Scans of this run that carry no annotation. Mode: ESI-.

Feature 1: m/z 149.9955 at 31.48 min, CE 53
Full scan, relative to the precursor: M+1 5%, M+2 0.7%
91.9921 19
106.0061 46
134.9834 13
148.1860 16
149.9957 100

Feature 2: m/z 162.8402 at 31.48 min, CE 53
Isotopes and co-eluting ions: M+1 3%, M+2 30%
50.4780 2
57.4287 3
61.7680 2
61.7801 2
61.9884 100
63.6938 3
69.1285 3
69.4116 3
76.5007 2
162.8406 35

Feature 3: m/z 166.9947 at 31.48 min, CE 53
68.9958 100
91.9903 26
96.8857 15

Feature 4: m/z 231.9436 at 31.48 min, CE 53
61.9884 100
91.9926 10
99.9267 13
173.9591 5

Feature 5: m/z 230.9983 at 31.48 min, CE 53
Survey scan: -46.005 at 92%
53.0023 10
68.9958 100
82.0140 10
84.0922 13
91.9922 30
147.0387 11
170.9171 11
183.1669 11

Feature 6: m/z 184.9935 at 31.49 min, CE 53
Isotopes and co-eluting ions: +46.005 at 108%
57.0439 12
68.9959 100
91.9924 14
114.9912 27
156.0124 15

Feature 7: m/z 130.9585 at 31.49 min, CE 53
66.8801 50
67.4620 45
86.9410 100
91.9929 77
107.4018 51
111.7743 58

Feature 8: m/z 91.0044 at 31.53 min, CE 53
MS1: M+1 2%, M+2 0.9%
54.8027 90
55.6753 92
59.0500 100
60.4175 94
61.4776 98
61.4977 86
66.9107 97
68.1761 87
72.4356 96
79.1035 92

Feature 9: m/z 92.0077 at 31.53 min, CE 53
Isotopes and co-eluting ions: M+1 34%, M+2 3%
54.0831 83
74.9923 100

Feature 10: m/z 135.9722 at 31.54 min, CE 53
61.9883 100
91.9904 6
102.8632 6
135.9725 19

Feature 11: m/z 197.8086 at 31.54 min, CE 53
61.9886 100
68.9961 32
80.0899 21
91.9899 32
97.9880 24
108.9860 24
162.8409 62
197.8096 30

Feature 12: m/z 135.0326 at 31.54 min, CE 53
65.0146 63
82.1047 31
92.0264 100
99.9272 47
135.0328 88

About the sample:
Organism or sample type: Mus musculus
Mass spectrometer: Thermo Q Exactive Orbitrap
Treatment: intracerebroventricular leptin
Dose: 3 µg per mouse
Time: 4 h after injection
Material: duodenum intestinal content
Run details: treatment group: Leptin; chromatography: HILIC; Merck SeQuant ZIC-HILIC (150 x 2.1 mm, 5 µm)
Data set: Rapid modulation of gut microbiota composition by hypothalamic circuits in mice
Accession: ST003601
